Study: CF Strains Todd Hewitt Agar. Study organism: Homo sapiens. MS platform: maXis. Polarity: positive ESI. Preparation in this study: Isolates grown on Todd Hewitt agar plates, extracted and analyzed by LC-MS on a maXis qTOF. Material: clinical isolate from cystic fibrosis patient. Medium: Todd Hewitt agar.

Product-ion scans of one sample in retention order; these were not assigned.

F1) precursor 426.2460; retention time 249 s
mass/charge	I
110.0682	17.2
152.0793	48.6
183.1512	17.8
229.1536	100.0
236.1008	12.4
247.1540	12.7
249.1628	12.3
251.1503	13.5
254.1116	13.7
261.1363	13.5
265.1674	16.9
275.1479	13.8
293.1596	31.4
349.1868	20.3
377.1797	25.8
378.1830	11.5
395.1891	24.0
413.1982	12.5

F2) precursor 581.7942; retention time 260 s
mass/charge	I
116.0697	28.3
171.1509	35.4
191.1028	33.3
229.1546	68.9
230.1057	27.0
244.1222	30.3
360.1920	34.6
365.2217	26.3
410.2046	30.3
427.2162	24.5
482.7238	55.8
483.2331	25.5
509.7655	23.7
523.2491	30.6
532.2574	54.5
532.7610	59.6
580.2690	55.8
581.7954	100.0

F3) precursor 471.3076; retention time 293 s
mass/charge	I
84.0961	9.4
110.0692	9.7
130.9987	9.7
140.1072	10.7
162.0765	13.7
212.1715	9.6
216.1204	9.2
217.1311	9.2
229.1543	14.3
245.1037	9.2
258.1755	13.5
302.1967	9.3
310.2128	9.7
331.1908	16.2
371.2181	34.5
372.2253	14.6
374.1667	10.3
471.3061	100.0

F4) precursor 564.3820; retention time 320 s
mass/charge	I
98.0643	20.7
117.0696	25.5
145.1090	23.6
205.0255	25.1
245.1318	20.4
254.9895	25.8
280.0414	21.5
306.2218	23.6
311.1604	21.1
313.9509	21.5
326.1667	25.8
335.1603	28.0
369.9184	20.4
404.2977	26.6
416.0617	20.7
419.0555	28.7
449.4829	25.1
564.3836	100.0

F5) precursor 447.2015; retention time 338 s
mass/charge	I
74.1061	15.1
105.0734	13.8
119.0822	13.8
129.1021	16.2
133.0642	100.0
134.0677	12.1
166.9643	16.8
171.0735	15.9
192.0435	12.7
215.0585	14.0
217.1391	16.2
267.0408	12.5
285.9625	15.5
287.8954	16.8
315.9532	18.1
331.2260	14.9
347.1094	14.0
398.8976	12.9

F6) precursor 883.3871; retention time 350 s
mass/charge	I
172.9850	4.9
202.9551	4.1
246.9864	4.6
310.2939	5.6
381.9425	5.2
427.1751	4.9
448.9380	4.1
453.1874	100.0
454.1918	27.5
455.1906	13.6
458.8142	4.6
520.0515	4.8
558.1010	4.6
581.0194	5.3
660.9475	4.3
662.1388	4.6
734.0734	4.8
745.1671	4.9

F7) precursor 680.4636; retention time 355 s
mass/charge	I
131.0030	40.7
135.0035	35.3
141.1041	36.5
176.0657	37.1
187.1391	35.3
200.1134	38.9
246.1594	50.9
269.0791	37.1
291.0417	42.5
296.1544	44.3
302.1991	36.5
303.0533	41.9
347.2031	43.1
396.2827	39.5
543.8975	37.7
598.3887	44.3
669.9377	42.5
680.4664	100.0

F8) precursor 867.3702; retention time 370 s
mass/charge	I
110.0704	1.2
115.0389	1.6
117.0863	1.2
137.0598	1.3
139.0662	1.4
261.1390	1.4
324.3083	1.3
386.1925	1.2
437.1916	3.0
452.3643	1.6
452.7111	1.2
453.1661	100.0
453.3370	1.6
454.1688	24.4
454.9174	1.3
455.1679	10.1
456.1714	1.6
514.2510	1.2

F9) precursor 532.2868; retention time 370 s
mass/charge	I
104.1093	4.6
119.0870	19.3
120.0961	4.2
135.0802	8.8
144.0567	4.0
156.0795	4.0
220.1464	5.2
247.0393	5.7
251.0233	4.0
254.1036	4.3
387.1346	5.5
391.1541	4.5
437.1923	100.0
437.2668	4.0
437.9698	4.2
438.1949	44.8
439.1982	15.0
439.2480	4.7

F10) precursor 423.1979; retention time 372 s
mass/charge	I
82.9802	19.2
122.0970	9.9
135.0772	10.9
142.9374	11.5
149.0137	10.5
156.1043	10.5
163.0728	11.5
171.1387	17.6
189.0745	13.3
221.1149	10.9
228.9757	10.7
256.9859	9.9
260.9335	10.1
268.9808	13.7
294.9954	10.7
313.1366	11.9
334.0463	10.3
423.1946	100.0

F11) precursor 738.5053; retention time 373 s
mass/charge	I
217.1042	29.3
220.9997	28.0
300.8937	23.4
318.9358	25.2
320.9163	22.9
385.9620	22.9
391.1620	25.7
401.0290	22.0
437.1918	44.0
447.0232	28.0
454.1545	27.5
507.8292	22.0
527.1655	26.1
569.8128	31.6
643.9974	26.1
648.2065	22.9
697.4896	22.9
738.5052	100.0

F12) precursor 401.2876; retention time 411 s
mass/charge	I
82.8719	11.9
97.9915	10.5
120.0849	11.9
131.0010	9.8
137.0533	8.8
162.9998	11.5
191.1116	10.5
199.0606	10.5
207.9792	10.9
228.9163	10.0
260.9954	10.7
283.2641	10.5
283.2909	9.0
293.1759	8.6
354.9286	15.8
360.1460	9.4
382.3127	10.4
401.2868	100.0

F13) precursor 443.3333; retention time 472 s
mass/charge	I
117.0694	8.9
140.0670	9.3
157.0948	5.7
162.0495	6.3
185.9445	6.8
205.0337	6.0
244.0929	6.1
248.1284	6.1
248.9809	7.4
313.2147	6.5
340.3256	5.9
371.8319	7.0
374.8857	5.9
375.8524	6.3
406.7269	8.4
440.3621	7.0
441.4015	6.1
443.3324	100.0

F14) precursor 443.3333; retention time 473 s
mass/charge	I
82.9460	10.4
102.0910	14.9
103.0918	10.6
156.1518	11.4
165.0056	11.8
165.1205	9.4
168.9796	11.4
171.9253	11.2
174.9806	12.5
176.0684	11.2
263.0222	12.0
263.0899	11.0
283.2652	11.8
287.1547	9.6
300.3463	11.8
340.3256	9.6
441.2009	9.0
443.3325	100.0

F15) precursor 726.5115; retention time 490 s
mass/charge	I
120.9737	10.4
162.9082	9.9
164.0078	16.1
166.0517	9.4
177.1224	12.0
268.2776	10.9
312.3357	11.0
365.1614	12.0
494.9175	10.0
552.5032	19.3
564.4880	10.0
607.0222	9.6
684.3755	9.9
685.4324	100.0
686.4359	41.7
687.4357	32.1
688.9009	11.7
722.1980	10.2

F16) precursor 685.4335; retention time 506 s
mass/charge	I
137.1671	2.5
243.8101	2.6
316.9441	2.2
337.9676	2.9
346.6956	2.2
352.2998	2.3
353.2651	95.4
353.3678	2.4
354.2685	20.1
355.2735	3.1
358.1597	2.1
497.2756	2.2
549.4921	3.2
553.3493	3.0
608.4232	2.2
638.0591	2.1
665.7759	3.0
685.4344	100.0

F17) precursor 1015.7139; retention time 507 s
mass/charge	I
176.0630	10.1
300.0498	10.5
310.3080	15.5
353.2365	11.9
413.2755	10.5
426.3457	10.1
438.3158	11.9
519.2565	21.8
519.3403	9.9
542.2850	10.1
659.9669	11.4
684.2137	12.3
685.4343	90.6
686.4370	100.0
687.4365	30.1
705.4619	11.2
717.1257	12.1
748.4868	9.9

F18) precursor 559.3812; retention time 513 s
mass/charge	I
118.0890	13.1
119.0870	13.5
122.1039	15.2
142.9449	13.3
160.9301	14.0
190.1179	14.5
199.1277	15.0
259.1646	12.6
279.1901	16.8
334.2579	15.6
347.2515	15.2
419.2300	12.6
421.3166	13.8
435.2296	12.9
514.5680	12.9
520.2498	14.5
557.4587	12.6
559.3828	100.0

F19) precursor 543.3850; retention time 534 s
mass/charge	I
83.0854	10.4
135.0022	7.9
139.9846	7.6
178.1238	7.5
182.9019	7.8
184.8859	8.1
185.9037	7.6
199.1051	7.9
209.1127	8.1
244.8573	8.5
284.3029	8.5
285.2611	7.8
369.2219	7.5
383.1324	7.6
403.3139	9.0
540.5228	7.8
540.8602	7.6
543.3840	100.0

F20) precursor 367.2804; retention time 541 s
mass/charge	I
119.0674	58.9
120.9752	39.3
149.1329	44.7
161.1117	50.0
166.1567	50.9
171.0871	45.5
175.0754	58.1
187.9940	34.8
223.2103	42.8
233.0460	47.3
246.8618	44.7
251.1846	49.1
261.9433	52.7
273.8349	33.0
324.3285	100.0
325.3840	44.7
352.3860	52.7
367.2823	83.9

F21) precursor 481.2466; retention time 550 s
mass/charge	I
140.0739	13.6
150.0908	10.7
190.1697	10.1
226.1421	12.4
240.0933	12.0
268.1764	12.6
275.0926	12.4
276.0893	9.7
282.2739	12.4
314.1191	9.5
337.8725	11.1
384.0862	9.7
425.1865	36.7
426.1926	11.7
445.7972	9.9
467.3443	10.7
479.2938	13.0
481.2478	100.0

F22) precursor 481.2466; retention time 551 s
mass/charge	I
109.1009	9.9
137.9249	9.7
156.0997	8.4
159.9657	9.6
176.0605	12.8
226.9473	10.4
244.8483	8.7
246.2438	8.5
275.0729	9.7
285.1741	8.9
303.0569	8.7
380.3829	10.7
381.1742	9.2
419.1689	10.2
425.1867	16.0
426.2026	8.7
439.2908	8.4
481.2451	100.0

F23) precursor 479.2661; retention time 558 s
mass/charge	I
110.1164	9.8
129.0670	9.6
149.0211	9.8
157.0796	10.1
161.0156	9.4
182.1900	8.0
229.1474	9.6
293.1411	10.9
302.1989	12.3
337.1823	7.6
352.4229	7.6
360.2959	7.2
370.7972	10.7
393.2017	9.6
403.2260	9.8
407.2397	7.8
423.2072	9.1
479.2671	100.0

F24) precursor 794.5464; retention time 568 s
mass/charge	I
108.0258	9.7
112.0902	9.0
130.1574	12.1
131.1622	8.5
132.1007	13.8
133.1046	9.1
368.3590	8.4
495.2540	10.9
496.2639	11.7
549.4794	8.4
551.3291	37.0
552.3277	14.6
595.4158	8.4
607.3846	60.0
608.3907	15.0
663.4509	100.0
664.4501	28.4
665.4546	16.2

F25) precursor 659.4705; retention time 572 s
mass/charge	I
117.0887	9.4
217.1401	8.5
243.2798	8.7
258.1606	9.4
283.2704	9.1
313.2921	8.7
409.2726	9.4
439.2054	33.1
443.2913	8.5
495.2627	100.0
551.3278	67.5
552.3463	8.5
607.3890	63.2
607.6199	8.5
608.3818	9.5
657.3961	8.8
657.4510	12.0
659.4671	52.4

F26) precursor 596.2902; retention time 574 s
mass/charge	I
115.0390	10.7
127.0491	11.2
132.0973	11.2
138.1302	11.2
144.0782	12.6
170.0794	10.7
199.1273	12.6
243.1709	11.8
243.2887	11.0
310.3070	28.0
311.3007	12.4
312.2946	11.8
337.1031	13.7
358.8746	12.0
532.2856	13.7
541.3915	12.0
594.6009	14.3
596.2871	100.0

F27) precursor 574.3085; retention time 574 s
mass/charge	I
86.0947	7.0
102.0186	8.1
116.0164	7.3
117.0907	7.3
347.1701	15.3
348.1775	6.6
363.1351	7.2
403.2038	20.9
405.2322	6.6
445.1870	9.5
447.2084	7.7
447.3009	7.0
459.2719	11.6
521.4940	9.8
529.3864	6.9
537.3082	100.0
537.3550	12.2
543.2689	7.7

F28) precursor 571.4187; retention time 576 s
mass/charge	I
89.0600	11.9
107.0836	12.1
116.0158	9.4
217.2451	10.5
221.9200	10.7
223.1388	9.8
223.9889	9.8
277.1341	10.3
312.3080	10.2
314.2918	9.6
371.8583	10.2
403.2038	14.4
423.4241	11.4
435.2123	10.7
459.2602	11.1
460.2761	10.3
569.3303	14.3
571.4143	100.0

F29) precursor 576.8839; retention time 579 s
mass/charge	I
89.0564	17.1
96.0899	17.1
167.1473	15.0
175.1314	15.0
340.3110	14.7
369.2643	15.9
377.2388	14.7
425.3576	15.7
476.2619	14.3
508.3995	14.5
515.3257	19.7
528.0571	15.4
537.3063	100.0
539.3085	26.4
539.3940	18.8
575.2919	19.0
575.3356	16.1
576.8887	40.8

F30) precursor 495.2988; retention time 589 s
mass/charge	I
68.9738	9.6
87.0454	11.2
185.8901	9.6
234.1091	9.1
241.9698	9.1
250.2306	9.9
282.1838	9.4
284.8180	8.2
303.3023	8.2
311.2928	8.3
327.0748	10.8
355.7747	9.2
357.1483	15.3
409.2360	8.7
418.2449	9.9
450.8313	9.2
493.4322	8.0
495.2961	100.0

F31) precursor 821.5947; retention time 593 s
mass/charge	I
107.0487	10.7
147.8321	11.8
162.0592	11.8
175.1279	12.7
176.0578	12.7
195.1447	11.1
255.1604	15.9
268.8574	12.0
309.2795	13.8
337.1278	14.0
426.7566	15.7
549.9179	11.8
556.3465	11.1
589.3538	11.4
673.5752	11.1
681.4973	14.2
800.6411	11.6
821.5930	100.0

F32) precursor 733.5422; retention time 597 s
mass/charge	I
117.0924	15.8
131.0349	8.5
146.1162	8.4
167.9787	8.1
184.8915	8.0
185.1132	8.4
195.0198	8.6
200.1275	11.4
227.2108	8.1
261.1749	8.9
293.1686	8.9
331.2227	9.2
337.1023	8.0
582.7369	8.0
589.5163	17.5
590.5031	8.0
700.7869	8.1
733.5461	100.0

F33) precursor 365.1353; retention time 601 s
mass/charge	I
81.0684	100.0
85.1127	81.9
91.0541	51.1
107.0849	60.6
110.0957	54.2
116.0542	57.5
150.1129	67.0
162.9919	48.9
183.1845	68.1
184.8861	76.6
186.7994	48.9
218.1047	68.1
219.1187	56.4
223.0856	52.1
277.1112	46.8
290.7367	81.9
330.9370	77.6
349.1655	56.4

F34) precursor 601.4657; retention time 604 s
mass/charge	I
86.0967	9.4
137.1276	10.8
163.1138	10.2
176.0711	9.7
215.0621	10.2
242.2856	9.9
270.2479	9.3
282.8056	11.5
361.7922	9.3
412.2824	8.9
431.2737	16.1
468.2076	10.2
530.5268	9.3
557.3772	12.8
598.4249	10.0
599.3644	13.9
599.5469	10.7
601.4628	100.0

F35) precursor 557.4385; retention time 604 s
mass/charge	I
95.0502	8.5
99.0450	9.6
101.0813	9.0
109.1051	12.3
111.1201	11.9
125.0651	9.1
157.0823	8.8
177.1040	9.9
283.2743	10.6
295.2623	11.1
326.3098	12.5
363.1699	15.2
431.2407	10.7
469.3239	8.7
536.5144	9.5
554.3668	8.8
554.8895	10.4
557.4364	100.0

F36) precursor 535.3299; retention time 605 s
mass/charge	I
124.1066	14.4
145.1040	13.0
149.0238	14.4
175.0360	13.9
176.0632	13.5
241.1113	13.2
282.2786	60.6
299.3020	28.4
300.3086	15.4
319.1746	12.7
371.1347	13.9
371.1665	23.3
371.7861	18.0
389.2820	16.8
532.3810	15.4
532.4335	12.7
532.8556	14.4
535.3300	100.0

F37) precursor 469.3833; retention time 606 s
mass/charge	I
66.9988	14.4
95.0824	12.2
107.0838	13.6
109.1010	12.2
154.0860	13.8
160.1543	13.4
198.9715	12.4
199.0043	13.8
242.9538	34.2
283.0230	13.2
311.0874	12.8
345.0508	13.4
355.0870	14.0
357.1001	14.6
399.1970	12.6
466.5318	15.9
467.5328	17.3
469.3837	100.0

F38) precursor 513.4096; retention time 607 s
mass/charge	I
95.0500	6.9
137.0203	7.6
138.0998	8.8
149.1035	7.4
171.0191	7.7
181.9458	7.9
271.2221	7.9
281.0959	8.3
283.2632	7.9
300.3320	7.2
413.2509	8.2
447.0233	7.9
469.3205	13.7
472.3553	8.6
473.3366	7.9
483.7166	7.8
493.3478	7.2
513.4108	100.0

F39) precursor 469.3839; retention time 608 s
mass/charge	I
96.0877	9.8
157.0795	9.0
179.1438	12.2
184.8884	10.7
230.2560	9.1
242.9562	18.1
243.2422	9.3
245.1586	9.0
261.8785	9.9
285.2574	9.0
299.2752	9.0
355.0752	17.3
357.1518	9.1
429.3182	11.7
438.3861	10.1
467.1979	10.9
467.5287	12.8
469.3829	100.0

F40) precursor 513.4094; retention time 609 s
mass/charge	I
86.1002	7.2
95.0849	7.2
124.1197	6.8
256.2644	9.0
257.2602	6.7
283.2579	11.6
348.2554	6.8
371.1556	7.5
371.9885	8.2
375.1892	7.2
390.1250	7.8
457.2782	8.5
467.4559	6.5
469.3218	8.2
502.1383	7.0
504.4172	6.8
511.3731	7.3
513.4102	100.0

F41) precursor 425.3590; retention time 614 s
mass/charge	I
85.1017	18.0
101.0593	11.2
122.9709	10.1
137.0928	10.5
171.8785	17.6
175.1123	10.3
175.1465	13.7
184.8926	12.2
227.2289	13.1
240.2693	10.5
324.3280	11.6
346.0412	11.4
367.2425	10.3
394.2752	10.1
407.3010	15.2
408.2881	12.2
421.9983	12.2
423.3258	100.0

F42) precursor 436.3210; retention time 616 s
mass/charge	I
79.0568	10.0
81.0683	7.2
82.0722	8.5
86.9993	7.8
93.0607	9.6
145.0658	7.9
149.0238	8.2
157.0626	8.8
172.1212	7.8
175.1124	7.6
184.8891	7.6
231.0870	8.5
254.9704	7.1
275.2747	7.1
286.1892	7.5
294.9929	7.5
324.7751	8.2
436.3213	100.0

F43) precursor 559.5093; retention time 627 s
mass/charge	I
197.1178	32.1
211.1407	33.7
231.8902	29.1
255.0641	29.1
307.1982	29.6
317.1837	28.1
337.9591	30.1
348.2730	34.2
363.1643	49.0
371.1444	28.1
382.1628	29.1
499.7476	35.7
514.5430	29.6
515.3205	44.4
556.4521	27.6
557.2543	27.0
557.4326	48.5
559.5076	100.0

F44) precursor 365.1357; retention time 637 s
mass/charge	I
93.0742	82.4
141.0828	54.4
151.1598	50.0
154.1662	67.6
166.1596	83.8
184.1681	97.1
184.8837	61.8
219.7728	66.2
233.0707	67.6
268.2552	72.1
277.2176	100.0
309.8818	58.8
324.3275	70.6
325.6571	47.1
338.3560	44.1
363.1515	82.4
363.2235	54.4
365.1344	58.8

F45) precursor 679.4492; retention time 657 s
mass/charge	I
168.1947	23.2
224.1733	21.3
270.0776	19.2
282.3073	19.5
313.1744	21.0
417.1804	20.1
493.2430	28.3
537.3348	24.4
549.3121	43.3
550.3208	19.5
554.3832	20.4
605.3630	29.9
605.3953	28.1
606.3782	25.3
661.4368	43.6
661.4789	19.5
677.4095	100.0
679.4542	32.9

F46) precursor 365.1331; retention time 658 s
mass/charge	I
82.9421	74.6
113.1363	77.6
159.0963	70.2
166.1539	100.0
172.0863	59.7
183.1806	73.1
187.0623	68.7
261.0294	62.7
301.1381	80.6
319.2122	67.2
320.0510	71.6
338.3578	70.2
350.3240	56.7

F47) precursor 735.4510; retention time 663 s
mass/charge	I
117.0932	18.0
118.0956	15.8
164.0037	13.8
173.1214	15.0
226.9564	17.8
284.2619	15.0
287.1483	17.5
294.2830	15.0
297.0004	14.0
313.2747	15.0
368.3560	14.3
468.3471	16.0
502.2509	15.8
647.4189	21.1
691.4254	14.3
732.4977	14.8
733.5571	34.1
735.4534	100.0

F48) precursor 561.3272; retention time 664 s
mass/charge	I
120.9846	15.2
136.0782	15.2
228.1269	15.8
239.0795	20.6
282.2786	16.6
309.3303	20.1
310.3145	34.2
429.1402	17.1
460.7313	15.5
476.2944	16.8
504.3360	15.8
515.3193	46.5
518.7231	16.0
519.4070	16.8
558.4834	29.4
559.3802	64.5
559.5189	100.0
561.3282	59.4

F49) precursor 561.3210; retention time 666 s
mass/charge	I
80.9450	14.3
97.0980	20.3
139.0735	15.7
142.9377	14.8
166.9212	13.8
179.0564	14.6
282.2842	16.0
309.3332	13.8
310.3075	18.1
371.1584	32.4
515.3203	44.1
538.3377	15.3
541.4570	14.3
558.4272	14.1
559.3091	23.6
559.3773	66.4
559.5151	100.0
561.3253	75.9

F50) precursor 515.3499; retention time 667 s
mass/charge	I
95.0518	11.7
133.0722	10.9
158.9610	13.2
160.0507	11.9
175.0328	14.2
175.9466	10.5
242.8638	11.1
255.2074	11.5
256.2674	13.0
353.2475	10.9
379.0685	10.5
431.2564	11.5
457.2606	11.1
469.3138	21.5
471.0596	13.2
471.3616	11.5
513.4069	28.2
515.3524	100.0

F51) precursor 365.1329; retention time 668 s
mass/charge	I
130.1531	100.0
135.1348	82.8
191.1108	62.5
196.0784	92.2
199.1271	92.2
203.1729	75.0
211.0283	62.5
213.0082	78.1
226.9465	81.2
230.9984	73.4
232.1176	50.0
237.1112	65.6
284.3010	76.6
305.1583	54.7
312.3172	75.0
315.6919	76.6
349.3167	59.4
363.3127	57.8

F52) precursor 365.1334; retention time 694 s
mass/charge	I
107.9696	75.3
109.1066	100.0
119.0821	82.7
130.1257	74.1
149.1347	49.4
175.0395	67.9
184.1871	96.3
184.8798	66.7
184.9017	66.7
243.0927	76.6
287.1534	49.4
289.1207	50.6
299.1541	54.3
307.0553	46.9
321.3751	69.1
324.3506	77.8
349.3161	45.7
363.2667	64.2

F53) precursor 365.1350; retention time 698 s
mass/charge	I
90.9761	68.4
140.9739	84.2
160.0331	59.2
162.0528	100.0
166.1614	61.9
183.1863	56.6
184.8870	47.4
202.9010	65.8
242.8484	55.3
308.1402	69.7
309.2439	59.2
324.3225	42.1
340.7795	44.7
344.2379	63.1
349.3205	60.5
350.1086	54.0
353.2065	55.3
363.1992	55.3

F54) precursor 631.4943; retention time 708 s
mass/charge	I
226.9561	15.0
253.1417	21.9
314.2604	16.7
353.2448	14.8
418.2461	40.5
474.3104	82.4
475.3132	53.3
477.3161	17.1
529.4695	16.0
530.3745	88.1
531.3815	33.3
532.3795	23.1
535.2901	16.9
586.4335	100.0
587.4388	84.0
588.4364	18.8
629.0886	18.8
629.4205	15.7

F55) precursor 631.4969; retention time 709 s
mass/charge	I
190.9028	13.4
282.1711	13.6
376.8941	13.8
418.2471	13.6
419.2518	15.0
474.3108	100.0
475.3209	42.8
530.3765	88.0
531.1961	14.8
531.3817	46.8
586.4362	81.6
587.4383	39.2
588.4310	20.0
628.4149	13.4
629.0906	13.8
629.4449	26.6
629.5974	14.4
629.7670	15.6

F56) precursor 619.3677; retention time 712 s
mass/charge	I
82.9445	11.3
92.0779	10.2
106.9711	10.5
166.0933	12.2
174.0176	10.0
175.0366	9.0
176.0647	17.3
186.1269	10.2
192.0366	12.0
287.1491	8.9
289.0082	9.5
323.0014	9.5
344.1774	11.2
430.2892	9.4
459.9671	9.0
580.4380	9.0
617.4728	12.8
619.3683	100.0

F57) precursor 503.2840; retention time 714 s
mass/charge	I
157.0754	14.7
161.8574	11.9
162.9950	12.6
176.0643	15.6
184.8906	12.8
231.0029	13.5
399.2314	12.2
400.2293	14.2
411.2632	13.5
433.3169	14.2
437.2404	13.1
457.2756	50.0
458.2649	25.7
459.2849	13.1
476.9530	14.0
492.8869	14.2
501.4220	14.2
503.2802	100.0

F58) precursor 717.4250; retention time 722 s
mass/charge	I
87.0436	15.4
90.9812	15.1
115.0711	13.2
121.0998	12.9
124.9783	11.4
303.1812	13.4
324.2909	11.6
328.6803	12.3
384.8113	13.4
467.1983	11.6
483.3674	11.2
497.2757	100.0
497.3525	21.3
497.4190	11.2
498.2818	35.1
523.2073	12.3
577.5098	14.7
627.6423	11.6

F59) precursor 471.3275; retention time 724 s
mass/charge	I
96.9236	9.0
140.9741	9.1
148.9362	8.0
176.0656	9.5
191.0451	10.5
191.1028	7.8
200.9493	8.3
203.1477	8.8
238.1842	10.5
252.9599	11.1
259.0745	9.3
287.1745	10.0
387.2444	12.6
398.2039	10.0
468.4192	8.0
469.3872	12.1
469.4394	12.4
471.3250	100.0

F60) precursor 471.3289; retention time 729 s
mass/charge	I
116.0539	12.4
138.0623	13.1
145.0317	14.9
165.0894	18.6
175.0421	14.2
176.0613	23.2
200.9575	12.6
209.0922	13.3
266.0933	15.1
276.1483	12.8
276.2441	12.2
337.0978	12.4
357.1741	12.8
393.2090	14.2
415.2615	12.8
425.2949	13.3
469.3780	23.9
471.3283	100.0
